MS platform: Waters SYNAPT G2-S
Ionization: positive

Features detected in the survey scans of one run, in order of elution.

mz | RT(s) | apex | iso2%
332.9518 | 809 | 2.8e2 | -
177.1288 | 809 | 2.6e2 | -
135.0805 | 809 | 2.3e2 | -
228.0897 | 813 | 8.6e2 | -
265.0011 | 813 | 7.7e2 | -
173.1287 | 813 | 3.5e2 | -
139.1234 | 813 | 3.4e2 | -
253.1433 | 818 | 4.4e2 | -
306.3069 | 818 | 4.2e2 | -
371.2247 | 818 | 3.6e2 | -
215.1282 | 818 | 3.1e2 | -
446.1334 | 818 | 2.9e2 | -
118.0655 | 818 | 2.4e2 | -
127.0732 | 821 | 7.3e2 | -
357.2104 | 821 | 5.1e2 | -
548.2899 | 821 | 4.0e2 | -
239.1773 | 821 | 3.9e2 | -
196.8782 | 821 | 3.8e2 | -
346.3139 | 821 | 3.8e2 | -
550.3433 | 821 | 3.6e2 | -
227.2021 | 821 | 3.2e2 | -
764.2164 | 821 | 3.0e2 | -
343.0139 | 821 | 2.3e2 | -
613.1808 | 826 | 6.1e2 | -
195.1196 | 826 | 4.2e2 | -
209.9147 | 826 | 3.5e2 | -
210.1123 | 826 | 3.4e2 | -
182.1173 | 826 | 2.8e2 | -
265.1797 | 826 | 2.7e2 | -
181.1589 | 829 | 5.2e2 | -
359.1232 | 829 | 4.5e2 | -
143.0152 | 829 | 4.2e2 | -
564.3570 | 829 | 2.1e2 | -
209.1653 | 833 | 6.1e2 | -
154.9830 | 833 | 5.6e2 | -
309.1884 | 833 | 4.5e2 | -
407.3353 | 833 | 4.4e2 | -
325.2105 | 833 | 4.0e2 | -
237.1985 | 833 | 2.0e2 | -
139.0506 | 838 | 9.6e2 | -
216.9282 | 838 | 5.9e2 | -
176.8760 | 838 | 5.2e2 | -
305.1868 | 838 | 3.4e2 | -
838.2395 | 838 | 2.8e2 | -
159.1144 | 838 | 1.9e2 | -
279.0089 | 841 | 4.4e2 | -
376.9964 | 841 | 4.1e2 | -
212.9875 | 841 | 3.7e2 | -
432.2788 | 841 | 3.0e2 | -
296.1708 | 846 | 1.1e3 | -
173.9886 | 846 | 9.5e2 | -
121.0401 | 846 | 7.9e2 | -
223.0458 | 846 | 5.2e2 | -
170.1334 | 846 | 4.6e2 | -
295.1868 | 846 | 3.6e2 | -
399.3570 | 846 | 3.4e2 | -
328.2072 | 846 | 2.9e2 | -
172.9747 | 846 | 2.8e2 | -
182.9870 | 846 | 2.8e2 | -
236.1480 | 846 | 2.8e2 | -
228.2334 | 846 | 2.7e2 | -
399.0353 | 849 | 9.2e2 | -
307.0475 | 849 | 8.3e2 | -
233.9552 | 849 | 6.4e2 | -
115.0869 | 849 | 4.6e2 | -
187.1261 | 849 | 3.5e2 | -
223.0640 | 849 | 2.0e2 | -
227.1832 | 854 | 1.1e3 | -
178.1442 | 854 | 4.3e2 | -
354.2863 | 854 | 3.9e2 | -
144.9279 | 854 | 2.8e2 | -
536.1667 | 857 | 8.0e2 | -
143.0136 | 857 | 7.3e2 | -
299.0215 | 857 | 6.2e2 | -
170.0948 | 857 | 4.2e2 | -
800.2515 | 857 | 3.5e2 | -
204.1131 | 857 | 3.4e2 | -
239.1122 | 857 | 2.2e2 | -
206.0353 | 861 | 6.4e2 | -
358.3055 | 861 | 5.3e2 | -
298.0252 | 861 | 5.3e2 | -
225.1955 | 861 | 3.8e2 | -
225.1308 | 861 | 2.9e2 | -
361.3630 | 866 | 6.5e2 | -
299.0184 | 866 | 5.9e2 | -
506.3155 | 866 | 3.4e2 | -
376.0001 | 866 | 3.3e2 | -
118.0653 | 866 | 1.9e2 | -
158.9597 | 869 | 5.3e2 | -
419.0418 | 869 | 3.9e2 | -
249.1962 | 869 | 3.5e2 | -
400.9837 | 869 | 2.6e2 | -
103.0761 | 869 | 2.3e2 | -
184.9935 | 874 | 9.6e2 | -
173.9896 | 874 | 7.1e2 | -
360.1846 | 874 | 6.9e2 | -
193.1314 | 874 | 6.4e2 | -
229.1548 | 874 | 6.2e2 | -
177.1127 | 874 | 5.2e2 | -
133.0979 | 874 | 5.0e2 | -
